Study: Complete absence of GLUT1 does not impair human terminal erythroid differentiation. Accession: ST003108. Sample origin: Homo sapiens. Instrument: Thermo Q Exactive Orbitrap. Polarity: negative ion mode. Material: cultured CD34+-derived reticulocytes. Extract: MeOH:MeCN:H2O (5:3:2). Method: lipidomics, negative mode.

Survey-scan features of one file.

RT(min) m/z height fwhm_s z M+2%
1.77 261.150 2.1e5 2 1 -
1.78 269.212 8.3e5 17 1 -
1.79 271.228 7.4e5 14 1 -
1.80 407.244 2.2e5 2 1 -
1.81 307.159 1.1e6 2 1 7
1.81 569.349 4.1e5 2 1 10
1.84 265.148 1.6e7 2 1 4
1.84 483.275 2.1e5 2 1 -
1.84 350.125 1.9e5 2 - -
1.86 377.233 4.7e5 2 - -
1.87 297.153 2.9e6 3 1 4
1.88 185.154 2.1e6 3 1 -
1.90 567.333 2.1e5 2 1 -
1.91 291.197 5.1e5 2 1 -
1.91 295.228 4.5e5 3 1 -
1.93 313.079 4.0e5 3 - -
1.93 297.047 2.7e5 3 - -
1.96 309.174 7.6e6 2 1 2
1.97 451.270 2.7e5 2 1 -
1.97 233.154 1.3e6 3 1 -
2.00 353.200 4.8e6 3 1 4
2.00 211.170 3.4e5 3 1 -
2.01 413.210 2.0e5 2 - -
2.02 311.169 8.3e6 3 1 4
2.02 397.226 2.6e6 3 1 3
2.02 244.897 5.3e5 46 - -
2.02 198.904 2.9e5 46 - -
2.02 217.878 2.2e5 41 - -
2.02 441.253 1.4e6 3 1 -
2.02 485.279 7.4e5 3 1 -
2.02 529.305 4.6e5 3 1 -
2.02 573.332 2.7e5 3 1 -
2.03 255.197 2.5e5 3 1 -
2.07 429.333 1.1e6 3 1 -
2.09 199.170 1.6e7 3 1 1
2.09 281.173 2.4e5 3 - -
2.09 585.344 1.9e5 3 1 -
2.10 329.161 5.6e6 2 1 6
2.10 273.135 2.8e6 2 1 6
2.10 389.182 1.1e6 2 1 5
2.10 158.974 7.5e5 10 - -
2.10 365.233 3.3e5 2 1 -
2.10 333.156 2.9e5 2 1 -
2.10 392.157 2.1e5 2 1 -
2.11 333.244 2.1e5 3 1 -
2.12 293.179 5.8e6 3 1 4
2.14 325.184 8.3e6 3 1 4
2.14 271.228 2.8e5 4 1 -
2.15 250.145 1.9e5 3 1 -
2.16 299.259 4.6e5 10 - -
2.16 557.349 3.0e5 2 1 -
2.16 263.165 2.1e5 2 - -
2.21 279.233 1.0e6 3 1 -
2.21 303.233 2.8e5 2 1 -
2.21 337.206 2.3e6 2 1 -
2.21 225.186 2.5e5 4 1 -
2.21 450.263 2.0e5 4 1 -
2.22 378.242 4.8e5 14 1 -
2.22 165.040 3.8e5 3 - -
2.22 149.008 2.6e5 3 - -
2.24 539.338 1.6e6 3 1 7
2.24 291.197 2.1e5 2 1 -
2.25 381.232 1.3e6 2 1 4
2.25 339.200 5.7e6 2 1 4
2.25 297.244 7.5e5 16 1 2
2.25 602.348 2.2e5 2 1 -
2.26 578.347 1.8e6 2 1 7
2.26 158.974 7.9e5 9 - -
2.26 425.258 7.5e5 2 1 -
2.26 469.284 4.0e5 2 1 -
2.26 513.310 2.2e5 2 1 -
2.27 213.186 1.6e6 6 1 -
2.27 524.278 4.1e5 2 1 5
2.29 500.279 2.2e6 5 1 5
2.29 335.151 6.5e5 3 1 5
2.29 321.220 2.7e5 4 1 -
2.30 476.278 3.3e5 3 1 -
2.30 458.349 2.1e5 2 1 -
2.31 205.159 7.0e6 2 1 1
2.31 599.359 3.2e6 2 1 9
2.31 662.355 1.5e6 2 1 9
2.31 347.259 9.4e5 2 1 -
2.31 683.392 3.3e5 2 1 -
2.31 275.238 2.6e5 2 1 -
2.34 526.294 3.3e5 5 1 -
2.35 321.211 4.2e5 3 1 -
2.35 457.365 4.2e5 2 1 -
2.36 464.278 5.7e5 3 1 -
2.36 604.362 2.0e5 3 1 -
2.37 554.346 8.5e6 3 1 6
2.37 281.249 2.0e6 3 1 2
2.37 480.310 8.0e5 3 1 -
2.37 484.365 3.6e5 3 1 -
2.38 750.407 3.7e5 3 1 12
2.38 687.412 3.0e5 3 1 10
2.39 599.321 8.0e5 3 1 8
2.39 299.202 4.4e5 3 1 -
2.39 654.363 4.1e5 3 1 -
2.40 473.283 5.3e6 3 1 6
2.40 452.278 8.4e5 3 1 4
2.40 524.299 6.6e5 3 1 -
2.40 622.336 4.5e5 3 1 8
2.40 502.294 1.9e5 6 1 -
2.41 671.417 2.7e5 6 - -
2.42 580.362 2.8e6 3 1 7
2.42 506.325 2.3e5 3 1 -
2.43 227.201 1.2e7 3 1 1
2.43 277.217 2.0e5 3 1 -
2.44 158.974 9.4e5 10 - -
2.45 478.294 8.8e5 3 1 -
2.45 407.317 2.9e5 2 1 -
2.46 538.352 2.1e5 4 1 -
2.47 441.195 1.6e6 3 1 9
2.47 158.974 1.0e6 4 - -
2.47 522.202 9.4e5 3 1 12
2.47 528.310 5.5e5 4 1 5
2.47 740.473 2.5e5 2 1 -
2.47 459.206 2.5e5 2 1 -
2.47 540.368 2.3e5 3 1 -
2.48 395.244 8.1e5 3 1 -
2.48 734.413 3.9e5 3 1 9
2.49 568.362 9.7e5 4 1 7
2.49 509.327 2.2e5 2 1 -
2.49 447.064 2.0e5 3 1 24
2.50 253.217 1.9e6 4 1 1
2.53 635.480 3.8e5 2 1 10
2.53 698.476 3.1e5 2 1 11
2.54 692.451 1.9e5 3 1 -
2.55 385.307 1.0e6 3 1 -
2.55 158.974 1.0e6 3 - -
2.55 325.286 3.6e5 3 1 -
2.55 388.282 3.4e5 3 1 -
2.55 294.135 3.4e5 3 1 -
2.56 303.233 1.7e6 3 1 2
2.57 241.217 3.6e6 3 1 1
2.57 399.323 2.7e5 2 1 -
2.57 727.443 3.0e5 2 1 14
2.58 279.233 9.7e6 3 1 2
2.58 530.325 3.0e5 4 1 -
2.58 485.396 2.8e5 3 1 -
2.58 561.380 2.7e5 2 1 -
2.59 559.346 1.8e6 3 1 7
2.59 640.353 1.5e6 3 1 -
2.59 577.357 1.4e6 3 1 -
2.59 653.406 1.4e6 4 1 -
2.59 661.389 4.1e5 3 1 -
2.59 341.270 2.4e5 4 1 -
2.59 613.334 2.3e5 3 - -
2.60 582.378 3.6e7 3 1 7
2.60 508.340 2.9e6 2 1 6
2.60 866.577 5.5e5 3 1 13
2.60 585.352 5.3e5 4 1 -
2.60 664.381 4.7e5 3 1 -
2.60 568.362 3.6e5 3 1 15
2.60 558.333 2.3e5 4 - -
2.62 655.422 3.2e7 3 1 10
2.62 718.417 8.5e6 3 1 11
2.62 739.454 2.0e6 3 1 12
2.62 691.398 1.8e6 3 1 32
2.62 158.974 1.3e6 3 - -
2.62 815.405 5.6e5 3 1 -
2.62 715.443 4.5e5 3 1 -
2.62 677.403 2.3e5 3 - -
2.64 507.348 6.9e6 3 1 12
2.64 480.310 6.3e5 3 1 -
2.64 341.197 4.9e5 3 - -
2.64 306.135 4.0e5 3 - -
2.64 570.344 2.3e5 2 1 -
2.65 267.233 9.8e5 4 1 -
2.65 355.285 2.3e5 7 - -
2.67 305.249 6.7e5 3 1 -
2.67 239.023 2.2e5 3 - -
2.68 255.657 4.6e5 2 1 -
2.68 429.107 3.7e5 2 1 -
2.68 255.233 2.1e8 3 1 2
2.68 337.236 3.3e6 3 1 -
2.68 158.974 1.5e6 9 - -
2.68 533.455 1.0e6 3 - -
2.68 389.291 1.0e6 3 1 -
2.68 511.473 8.0e5 3 - -
2.68 270.168 5.7e5 3 - -
2.68 585.509 5.4e5 3 - -
2.68 340.210 5.0e5 3 - -
2.68 244.897 4.9e5 25 - -
2.68 585.529 4.1e5 3 1 -
2.68 143.107 4.0e5 20 - -
2.68 254.805 3.7e5 2 - -
2.68 198.904 2.8e5 24 - -
2.68 432.192 2.6e5 3 - -
2.68 431.195 2.5e5 3 - -
2.68 256.222 2.4e5 3 - -
2.70 596.394 3.0e5 5 1 6
2.70 568.399 2.9e5 3 1 -
2.71 465.304 3.5e6 3 1 -
2.74 281.249 1.3e7 2 1 2
2.75 331.264 2.6e5 2 1 -
2.76 711.448 4.1e5 2 1 13
2.76 413.339 6.5e5 2 1 -
2.76 416.313 3.0e5 2 1 -
2.77 894.609 1.3e6 3 1 16
2.77 479.374 2.6e5 2 1 -
2.77 353.317 1.9e5 2 1 11
2.80 369.301 3.7e5 4 1 -
2.80 269.249 4.2e6 3 1 2
2.80 515.214 2.4e5 2 1 -
2.82 848.567 5.3e5 5 1 15
2.84 381.229 1.7e6 2 1 6
2.84 441.250 6.2e5 2 1 5
2.84 874.582 2.9e5 5 1 -
2.84 313.079 2.0e5 3 - -
2.89 417.322 1.8e6 3 1 4
2.89 158.974 1.6e6 3 1 -
2.89 146.965 7.1e5 30 - -
2.89 859.537 6.2e5 3 1 18
2.89 922.533 3.0e5 2 1 -
2.89 190.859 2.1e5 29 - -
2.90 243.899 2.3e6 30 - -
2.90 209.949 4.2e5 21 - -
2.90 641.572 4.1e5 2 - -
2.90 383.317 3.2e5 5 1 -
2.90 217.878 3.2e5 28 - -
2.90 680.451 3.0e5 3 1 -
2.90 159.975 2.4e5 35 - -
2.91 283.264 1.4e8 2 1 2
2.91 365.267 2.5e6 2 1 3
2.91 245.895 9.2e5 30 - -
2.91 589.518 7.2e5 2 - -
2.91 567.536 6.8e5 2 - -
2.91 613.560 6.7e5 2 1 10
2.91 201.927 5.9e5 2 - -
2.91 368.242 4.8e5 2 1 -
2.91 283.762 4.8e5 2 - -
2.91 282.764 3.8e5 2 - -
2.91 459.226 1.9e5 2 - -
2.92 947.589 3.5e5 3 1 16
2.92 1010.585 3.3e5 3 1 20
2.92 282.772 2.2e5 2 - -
2.94 309.280 2.0e5 4 1 -
2.96 876.598 7.7e5 5 1 17
2.96 571.241 2.5e5 2 1 15
2.96 833.575 2.2e5 5 - -
2.97 187.097 2.9e5 3 1 -
2.98 655.422 9.2e5 3 1 11
2.98 994.591 5.0e5 3 1 22
2.98 931.595 4.5e5 3 1 22
2.98 165.040 3.3e5 3 - -
2.98 511.274 2.5e5 2 1 -
2.98 830.556 2.1e5 5 1 -
2.99 397.332 4.5e5 3 1 -
3.01 297.280 4.8e5 3 1 -
3.01 832.572 4.8e5 6 - -
3.02 705.520 3.6e5 2 1 -
3.03 854.499 1.3e6 3 1 17
3.04 731.535 6.3e5 2 1 12
3.04 708.483 2.7e5 2 1 -
3.05 830.499 1.1e6 2 1 -
3.05 987.621 5.5e5 3 1 24
3.07 411.348 2.0e5 6 1 -
3.08 913.584 5.7e5 3 1 -
3.09 311.296 1.9e6 3 1 -
3.09 515.214 4.9e5 3 1 14
3.09 557.469 4.4e5 3 1 -
3.09 860.603 4.4e5 5 1 -
3.09 620.465 3.6e5 3 1 -
3.09 719.535 2.6e5 3 - -
3.10 915.599 1.8e7 3 1 21
3.10 978.595 4.3e6 3 1 21
3.10 975.621 1.5e6 3 1 21
3.10 951.576 1.3e6 3 1 46
3.10 806.499 9.0e5 4 1 -
3.10 999.632 5.1e5 3 1 20
3.10 1075.582 3.9e5 3 1 34
3.10 937.582 1.9e5 3 1 -
3.12 857.519 1.7e6 3 1 28
3.12 832.514 1.3e6 4 - -
3.12 833.518 1.3e6 3 - -
3.12 782.498 1.1e6 3 1 -
3.12 337.311 1.9e5 3 - -
3.13 883.535 7.3e5 3 1 -
3.14 425.364 3.1e5 4 1 -
3.15 808.514 4.1e6 3 1 -
3.15 158.975 1.2e6 4 - -
3.15 784.512 3.0e5 4 1 -
3.16 733.551 7.2e6 3 1 11
3.16 736.525 5.4e5 4 1 12
3.16 659.512 4.7e5 3 1 13
3.16 815.554 1.9e5 3 1 -
3.16 709.507 1.9e5 3 1 48
3.17 564.345 4.7e5 3 1 -
3.17 325.311 3.0e5 4 1 -
3.17 796.514 2.4e5 3 1 16
3.19 759.566 8.6e6 4 1 12
3.19 762.541 7.9e5 3 1 9
3.19 685.527 5.4e5 4 1 11
3.19 735.522 3.5e5 3 - -
3.19 841.569 3.3e5 3 - -
3.19 760.517 3.3e5 2 - -
3.20 239.059 6.3e5 3 - -
3.20 856.512 4.8e5 4 1 -
3.20 445.369 4.3e5 3 - -
3.20 446.376 4.0e5 2 1 -
3.20 832.571 2.2e5 3 1 -
3.20 1270.761 2.1e5 3 1 43
3.21 834.529 1.1e7 3 1 -
3.21 885.550 3.1e6 3 1 17
3.21 655.422 6.1e5 2 1 -
3.21 971.625 4.0e5 2 1 23
3.21 861.550 3.5e5 3 1 -
3.21 1223.761 3.0e5 2 1 32
3.21 671.466 2.3e5 4 1 -
3.21 439.379 2.1e5 4 1 -
3.22 810.529 3.8e7 3 1 14
3.22 747.566 3.1e6 3 1 11
3.22 409.311 2.7e6 3 1 4
3.22 786.530 1.6e6 3 1 -
3.22 832.512 1.5e6 4 1 -
3.22 788.545 1.2e6 3 1 12
3.22 585.500 6.9e5 3 1 -
3.22 760.490 5.4e5 3 1 -
3.22 134.893 4.0e5 5 - -
3.22 927.470 4.0e5 4 1 19
3.22 926.470 3.4e5 3 - -
3.22 895.507 3.2e5 4 1 14
3.22 750.540 2.6e5 3 1 -
3.22 910.455 2.4e5 3 - -
3.22 648.496 2.3e5 3 1 -
3.22 785.582 2.1e5 4 1 -
3.23 836.543 6.1e6 4 1 -
3.23 824.545 3.6e5 4 1 -
3.23 858.524 2.6e5 4 - -
3.25 339.327 1.2e6 4 1 -
3.25 888.576 6.2e5 2 1 -
3.25 710.477 3.0e5 3 - -
3.25 773.582 2.1e5 3 1 -
3.26 838.560 4.2e6 5 1 -
3.26 814.561 3.1e6 4 1 -
3.26 1119.715 1.8e6 3 1 31
3.26 841.536 4.6e5 4 1 -
3.26 817.535 3.9e5 4 1 49
3.26 1182.710 3.2e5 3 1 -
3.26 365.342 3.0e5 3 - -
3.27 761.582 3.2e7 3 1 12
3.27 764.555 3.4e6 4 1 9
3.27 786.507 2.0e6 3 1 -
3.27 687.543 1.9e6 4 1 10
3.27 737.537 1.5e6 4 1 -
3.27 844.589 5.9e5 3 - -
3.27 938.546 2.4e5 3 - -
3.27 834.587 2.4e5 2 - -
3.27 453.395 1.9e5 4 - -
3.29 736.493 2.3e6 3 1 -
3.29 712.493 1.0e6 4 1 -
3.29 744.498 3.2e5 4 - -
3.30 864.576 9.9e6 3 1 -
3.30 790.562 3.8e6 3 1 -
3.30 787.598 3.6e6 3 1 12
3.30 867.551 9.0e5 3 1 -
3.30 141.016 5.8e5 25 - -
3.30 313.078 4.8e5 4 1 13
3.30 946.580 3.7e5 3 1 -
3.30 593.122 2.8e5 5 1 30
3.30 1207.766 2.4e5 6 1 39
3.30 724.493 2.4e5 3 - -
3.30 850.561 2.3e5 5 1 -
3.30 297.047 2.2e5 12 1 -
3.30 694.482 2.1e5 3 - -
3.31 1254.767 3.3e6 3 1 34
3.31 915.599 2.5e6 3 1 18
3.31 1191.770 1.9e6 3 1 33
3.31 843.551 1.4e6 4 1 -
3.31 1227.748 8.9e5 3 1 69
3.31 969.610 7.3e5 3 1 -
3.31 922.580 6.4e5 3 1 -
3.31 1275.804 6.3e5 3 1 38
3.31 353.342 5.1e5 4 1 -
3.31 826.561 4.3e5 6 1 -
3.31 890.592 4.2e5 5 1 -
3.31 1351.754 3.4e5 3 1 -
3.31 549.525 2.3e5 6 - -
3.32 816.576 1.0e8 3 1 -
3.32 840.576 2.4e7 3 1 -
3.32 762.508 1.1e7 5 1 -
3.32 819.550 3.9e6 4 1 -
3.32 533.406 2.8e6 14 1 8
3.32 792.532 2.4e6 4 1 37
3.32 898.579 1.7e6 4 1 -
3.32 802.561 1.5e6 6 1 -
3.32 473.385 1.4e6 14 1 6
3.32 743.542 1.0e6 4 - -
3.32 1189.756 9.3e5 6 1 -
3.32 287.995 6.6e5 89 - -
3.32 688.492 4.7e5 2 - -
3.32 1252.752 3.2e5 3 1 -
3.32 993.538 3.1e5 4 1 -
3.32 593.373 2.8e5 15 1 -
3.32 916.537 2.5e5 2 - -
3.32 775.598 2.4e5 3 1 -
3.32 817.643 2.1e5 5 - -
3.32 992.539 2.0e5 4 - -
3.32 799.563 1.9e5 3 - -
